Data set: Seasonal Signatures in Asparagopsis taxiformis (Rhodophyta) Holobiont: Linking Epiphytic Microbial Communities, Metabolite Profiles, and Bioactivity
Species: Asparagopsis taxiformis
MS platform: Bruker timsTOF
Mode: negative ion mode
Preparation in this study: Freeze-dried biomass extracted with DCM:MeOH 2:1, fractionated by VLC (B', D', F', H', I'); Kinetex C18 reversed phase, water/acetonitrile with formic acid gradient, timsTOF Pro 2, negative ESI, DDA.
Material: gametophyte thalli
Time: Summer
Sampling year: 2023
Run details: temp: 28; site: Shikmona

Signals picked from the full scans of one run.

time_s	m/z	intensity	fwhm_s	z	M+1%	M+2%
716	429.2136	2.1e3	14	-	-	-
716	120.9489	1.3e3	7	-	-	-
717	498.8199	1.8e3	22	-	-	-
719	458.8274	2.8e3	37	-	-	-
721	240.8709	2.6e3	20	-	-	-
722	159.8940	1.4e3	13	-	-	-
723	234.8724	1.7e3	10	-	-	-
723	215.8377	1.3e3	6	-	-	-
725	238.8703	2.2e3	17	-	-	-
725	237.8715	1.7e3	17	-	-	-
725	160.8928	1.4e3	10	-	-	-
726	192.9117	2.2e3	69	-	-	-
726	162.8936	2.1e3	22	-	-	-
726	562.7999	1.9e3	34	-	-	-
726	496.7959	1.8e3	30	-	-	-
726	562.7688	1.4e3	15	-	-	-
727	156.9212	2.4e3	69	-	-	-
727	580.8132	1.9e3	38	-	-	-
727	556.7985	1.4e3	20	-	-	-
727	668.7677	1.1e3	9	-	-	-
728	428.8584	1.7e3	20	-	-	-
728	381.8752	1.3e3	22	-	-	-
729	685.7769	2.1e3	19	-	-	-
729	930.6894	2.0e3	21	-	-	-
730	632.7943	2.7e3	21	-	-	-
730	640.7817	2.7e3	28	-	-	-
730	246.9428	2.3e3	53	-	-	-
730	395.8508	2.2e3	27	-	-	-
730	368.8494	1.4e3	23	-	-	-
730	596.7853	1.2e3	11	-	-	-
731	665.7798	2.5e3	21	-	-	-
731	652.7897	1.7e3	17	-	-	-
731	423.8195	1.3e3	8	-	-	-
731	156.8947	1.3e3	14	-	-	-
732	310.9352	2.7e3	64	-	-	-
732	428.8376	2.2e3	20	-	-	-
732	628.7707	2.1e3	32	-	-	-
732	587.7995	1.8e3	17	-	-	-
732	646.7862	1.6e3	13	-	-	-
732	738.7579	1.5e3	7	-	-	-
732	425.8491	1.4e3	15	-	-	-
733	408.8557	2.5e3	29	-	-	-
733	375.8699	2.3e3	32	-	-	-
733	540.8208	2.1e3	41	-	-	-
733	474.8484	1.7e3	40	-	-	-
733	620.7850	1.6e3	19	-	-	-
734	384.8770	2.8e3	34	-	-	-
734	417.8621	2.6e3	27	-	-	-
734	522.8065	2.5e3	35	-	-	-
734	482.8715	2.3e3	34	-	-	-
734	355.8736	1.9e3	20	-	-	-
736	184.9681	1.6e3	30	-	-	-
736	673.7669	1.3e3	18	-	-	-
737	401.8710	2.4e3	41	-	-	-
737	559.8160	2.4e3	26	-	-	-
737	402.8698	1.3e3	13	-	-	-
738	746.7429	1.1e3	10	-	-	-
739	335.8998	1.3e3	22	-	-	-
740	470.8406	1.2e3	7	-	-	-
741	373.8858	1.6e3	26	-	-	-
742	368.8847	1.6e3	40	-	-	-
742	273.8840	1.5e3	17	-	-	-
742	142.9964	1.4e3	27	-	-	-
745	166.9575	2.0e3	48	-	-	-
745	328.8869	1.4e3	16	-	-	-
745	348.8884	1.2e3	7	-	-	-
748	364.8763	1.5e3	21	-	-	-
748	670.7559	1.3e3	10	-	-	-
749	270.9428	2.4e3	61	-	-	-
749	564.7926	1.6e3	24	-	-	-
750	370.8730	2.5e3	56	-	-	-
750	436.8433	2.2e3	54	-	-	-
752	304.9014	1.4e3	17	-	-	-
755	224.9161	2.3e3	75	-	-	-
755	476.8366	1.5e3	25	-	-	-
755	556.7989	1.2e3	12	-	-	-
763	264.9085	2.7e3	45	-	-	-
764	384.8754	1.4e3	5	-	-	-
765	330.8800	1.5e3	44	-	-	-
768	364.8739	1.2e3	7	-	-	-
770	172.9578	1.2e3	8	-	-	-
773	718.3144	1.2e3	13	-	-	-
777	154.9475	1.8e3	51	-	-	-
790	201.0257	1.5e3	28	-	-	-
791	118.9516	1.2e3	8	-	-	-
805	311.8925	1.3e3	18	-	-	-
805	370.8739	1.3e3	7	-	-	-
810	291.8963	1.6e3	19	-	-	-
812	420.1879	1.7e3	4	-	-	-
812	367.8832	1.5e3	16	-	-	-
812	397.8602	1.2e3	7	-	-	-
813	306.8976	1.9e3	27	-	-	-
814	288.8875	2.3e3	58	-	-	-
814	204.9708	2.0e3	127	-	-	-
814	156.9433	1.6e3	49	-	-	-
815	364.8745	2.0e3	13	-	-	-
815	262.9073	1.5e3	25	-	-	-
815	134.9730	1.5e3	12	-	-	-
816	500.8154	1.9e3	48	-	-	-
817	347.8862	1.5e3	8	-	-	-
818	344.8778	1.5e3	16	-	-	-
818	417.8577	1.5e3	16	-	-	-
819	612.7968	1.7e3	23	-	-	-
820	456.8347	2.4e3	34	-	-	-
821	343.0627	1.5e3	7	-	-	-
821	416.8996	1.3e3	17	-	-	-
823	339.0036	2.5e3	9	-	-	-
823	407.0168	2.3e3	11	-	-	-
823	512.9804	2.0e3	10	-	-	-
823	447.0084	1.9e3	5	-	-	-
824	341.0453	2.1e3	7	-	-	-
824	472.9884	1.5e3	6	-	-	-
825	184.9684	1.3e3	13	-	-	-
826	161.1004	1.7e3	10	-	-	-
826	172.8433	1.6e3	10	-	-	-
830	118.9519	1.5e3	43	-	-	-
831	456.8044	1.5e3	12	-	-	-
831	306.8981	1.2e3	15	-	-	-
832	284.8677	2.3e3	40	-	-	-
832	350.8394	1.7e3	34	-	-	-
832	237.0995	1.5e3	6	-	-	-
832	246.9424	1.4e3	30	-	-	-
834	209.1549	2.1e3	4	-	-	-
834	390.8317	1.7e3	28	-	-	-
834	392.8546	1.6e3	36	-	-	-
837	265.1481	2.0e3	4	-	-	-
837	166.9575	1.8e3	41	-	-	-
838	352.8631	2.6e3	49	-	-	-
838	156.9211	2.3e3	44	-	-	-
840	286.8908	2.3e3	45	-	-	-
845	325.1845	2.5e3	6	-	-	-
846	270.9426	1.1e3	6	-	-	-
848	339.2000	2.7e3	6	-	-	-
850	274.1815	2.4e3	4	-	-	-
854	236.1056	1.3e3	12	-	-	-
861	429.2131	1.8e3	54	-	-	-
861	221.0672	1.7e3	38	-	-	-
862	172.8430	1.9e3	48	-	-	-
862	421.1483	1.5e3	14	-	-	-
863	327.1791	1.7e3	19	-	-	-
863	343.2674	1.6e3	29	-	-	-
863	841.6032	1.4e3	22	-	-	-
864	469.2386	1.7e3	40	-	-	-
865	100.9336	2.4e3	31	-	-	-
865	443.1415	1.8e3	38	-	-	-
866	225.1866	2.5e3	4	-	-	-
866	641.5725	1.9e3	29	-	-	-
866	297.0470	1.7e3	12	-	-	-
866	662.3279	1.1e3	11	-	-	-
867	172.9580	2.8e3	45	-	-	-
867	719.3176	1.6e3	26	-	-	-
867	702.5968	1.3e3	19	-	-	-
868	375.2936	2.4e3	33	-	-	-
868	617.4820	1.8e3	21	-	-	-
868	465.2243	1.7e3	28	-	-	-
868	587.3391	1.3e3	16	-	-	-
869	467.2308	2.4e3	34	-	-	-
869	213.1861	1.9e3	6	-	-	-
869	529.4625	1.9e3	23	-	-	-
869	686.3082	1.8e3	20	-	-	-
869	449.2942	1.7e3	26	-	-	-
869	489.2685	1.4e3	29	-	-	-
870	446.2414	1.7e3	21	-	-	-
871	701.5934	2.6e3	30	-	-	-
871	453.2702	2.2e3	24	-	-	-
872	468.2888	2.0e3	32	-	-	-
872	299.0447	1.6e3	30	-	-	-
872	423.0275	1.5e3	17	-	-	-
872	701.3283	1.3e3	14	-	-	-
874	534.4084	2.5e3	33	-	-	-
874	156.9551	1.9e3	40	-	-	-
874	240.0788	1.6e3	42	-	-	-
874	196.8694	1.0e3	13	-	-	-
875	174.8871	1.7e3	22	-	-	-
875	512.3611	1.5e3	21	-	-	-
877	312.2908	2.5e3	36	-	-	-
878	682.3329	1.9e3	29	-	-	-
880	692.2893	1.3e3	14	-	-	-
883	136.8918	2.4e3	52	-	-	-
883	285.2632	1.5e3	22	-	-	-
